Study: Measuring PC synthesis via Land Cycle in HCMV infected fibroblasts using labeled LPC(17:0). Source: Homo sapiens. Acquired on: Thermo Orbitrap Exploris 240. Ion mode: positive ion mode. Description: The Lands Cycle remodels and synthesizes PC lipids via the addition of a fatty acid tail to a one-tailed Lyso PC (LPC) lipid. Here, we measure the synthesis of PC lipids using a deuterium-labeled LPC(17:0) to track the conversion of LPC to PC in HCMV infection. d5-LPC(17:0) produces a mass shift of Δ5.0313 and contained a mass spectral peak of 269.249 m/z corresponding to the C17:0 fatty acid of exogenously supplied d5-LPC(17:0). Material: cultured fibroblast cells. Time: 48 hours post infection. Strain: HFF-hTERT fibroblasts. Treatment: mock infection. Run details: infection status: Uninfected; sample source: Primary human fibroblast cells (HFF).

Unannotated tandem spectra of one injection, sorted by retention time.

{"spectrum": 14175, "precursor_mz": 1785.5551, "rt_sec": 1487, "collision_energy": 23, "mz_values": [202.0887, 1217.8850, 1782.9139, 280.0692, 200.3985, 170.6732, 622.1304, 228.9452, 151.6041, 277.5048, 581.7070, 783.2209, 177.8776, 193.8246], "intensity_values": [100.0, 67.0, 62.1, 61.7, 61.0, 58.9, 58.5, 55.9, 55.1, 54.4, 54.1, 50.3, 50.1, 49.0]}

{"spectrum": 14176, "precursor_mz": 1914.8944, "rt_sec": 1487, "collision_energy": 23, "mz_values": [202.0887, 283.9543, 174.5047, 191.7623, 288.0171, 1141.7396, 759.0091, 574.8635, 1538.4299, 545.0576, 456.3463, 617.9713, 284.4333, 182.5972, 232.2834, 202.5954], "intensity_values": [100.0, 59.7, 59.6, 58.5, 58.0, 57.1, 56.2, 54.6, 54.5, 53.3, 51.9, 51.4, 50.4, 49.5, 49.0, 47.9]}

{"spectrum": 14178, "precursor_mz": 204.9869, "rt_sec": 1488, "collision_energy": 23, "mz_values": [204.9870, 88.9780, 87.8992], "intensity_values": [100.0, 21.4, 11.0]}

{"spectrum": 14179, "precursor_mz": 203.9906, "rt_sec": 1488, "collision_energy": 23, "mz_values": [203.9905, 63.0128, 57.9201, 72.0381], "intensity_values": [100.0, 13.8, 12.9, 12.7]}

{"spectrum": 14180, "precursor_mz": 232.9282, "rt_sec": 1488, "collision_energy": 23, "mz_values": [207.1086, 88.9780], "intensity_values": [100.0, 99.7]}

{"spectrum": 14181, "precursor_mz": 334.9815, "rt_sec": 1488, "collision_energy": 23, "mz_values": [205.0232, 285.8375, 323.9184, 205.1987, 95.0327, 121.1139, 254.8091], "intensity_values": [100.0, 63.2, 59.8, 58.4, 53.6, 52.4, 51.1]}

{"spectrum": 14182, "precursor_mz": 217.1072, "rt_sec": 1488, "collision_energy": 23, "mz_values": [217.1085, 155.0704, 123.1029, 89.1215], "intensity_values": [100.0, 25.5, 17.0, 15.7]}

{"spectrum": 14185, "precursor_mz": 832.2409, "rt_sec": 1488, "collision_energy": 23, "mz_values": [355.0697, 299.0627, 429.0891, 503.1061, 415.0373, 281.0510, 295.1034, 355.0927, 239.0950, 580.5430, 88.9789, 106.0475, 758.6580, 758.4952, 225.0434, 791.0176, 107.9666, 137.1564], "intensity_values": [100.0, 23.6, 16.0, 13.8, 12.0, 11.4, 10.3, 9.9, 9.8, 9.0, 8.7, 8.6, 8.2, 8.1, 8.0, 7.8, 7.8, 7.8]}

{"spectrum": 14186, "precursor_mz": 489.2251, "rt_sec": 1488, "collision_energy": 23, "mz_values": [489.2246, 354.3618, 111.9462, 325.0886, 216.9533, 71.8926, 453.1041, 331.8485, 110.0409, 88.9883], "intensity_values": [100.0, 8.9, 8.1, 7.7, 7.3, 7.0, 6.8, 6.8, 6.7, 6.6]}

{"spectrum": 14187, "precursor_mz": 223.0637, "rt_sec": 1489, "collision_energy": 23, "mz_values": [223.0638, 86.9935, 135.0540, 70.9243, 70.0913, 148.8527, 216.2395], "intensity_values": [100.0, 14.1, 14.0, 13.4, 13.0, 12.9, 12.4]}

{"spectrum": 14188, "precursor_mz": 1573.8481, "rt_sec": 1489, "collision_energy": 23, "mz_values": [202.0655, 702.9506, 266.4606, 178.1957, 324.8929, 481.9193, 270.4765, 165.6022], "intensity_values": [100.0, 67.0, 60.4, 56.9, 55.4, 55.0, 54.8, 53.3]}

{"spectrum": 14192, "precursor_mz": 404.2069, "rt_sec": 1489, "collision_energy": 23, "mz_values": [202.0657, 206.2295, 221.0578, 123.9593, 105.9842, 230.9804, 57.8944, 345.3478], "intensity_values": [100.0, 48.4, 48.2, 46.0, 45.9, 44.6, 42.9, 41.0]}
